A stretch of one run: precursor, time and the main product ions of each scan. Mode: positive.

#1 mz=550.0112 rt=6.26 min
539.4940:11, 538.5087:20, 528.0001:14,
527.5005:27, 526.9926:100, 521.2616:12,
517.9893:13, 376.8385:10, 166.9377:16,
115.9596:20

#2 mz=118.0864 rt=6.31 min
118.0870:100, 116.5208:20

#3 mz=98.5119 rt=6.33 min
90.9488:40, 88.0045:29, 87.0040:100,
86.0074:66, 77.9975:49

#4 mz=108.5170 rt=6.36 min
96.0081:75, 87.0038:100, 81.9383:36,
81.0504:25

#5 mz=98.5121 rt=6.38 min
89.8914:10, 88.0039:28, 87.0019:100,
81.9380:18, 77.9999:46

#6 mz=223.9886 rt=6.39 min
211.1281:30, 200.9682:81, 199.9940:35,
189.1598:38, 184.9716:26, 182.9823:36,
182.9622:100, 143.9976:26, 142.9965:26,
141.9664:49

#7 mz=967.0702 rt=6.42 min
923.0153:28, 922.0110:100, 789.9921:11,
659.5562:11, 606.4197:9, 461.8062:9,
387.9620:11, 321.9342:13, 299.9162:10,
207.0036:9

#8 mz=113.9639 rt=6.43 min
113.9626:100, 90.9507:22

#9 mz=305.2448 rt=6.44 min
299.9041:78, 289.1967:47, 242.0556:67,
237.8816:58, 232.2074:40, 195.0956:100,
150.9269:46, 130.9949:52

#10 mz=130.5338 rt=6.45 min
113.9626:29, 112.0366:31, 111.0222:100,
103.0171:35, 90.9464:42, 90.9023:38,
88.9833:32

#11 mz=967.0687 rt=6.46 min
923.0031:15, 922.0106:100, 875.8697:12,
874.5401:9, 789.9943:16, 650.7416:9,
342.9404:10, 339.9453:11, 320.9232:11,
115.9604:10

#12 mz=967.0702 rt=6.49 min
924.0195:19, 923.0078:12, 922.3748:13,
922.0163:100, 883.9575:10, 588.6682:12,
567.2100:13, 444.8442:11, 266.9036:15,
124.0344:11

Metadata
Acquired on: maXis
Run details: run type: blank; method: C18 reverse phase, ESI positive, maXis
Dataset: Children Saliva
Repository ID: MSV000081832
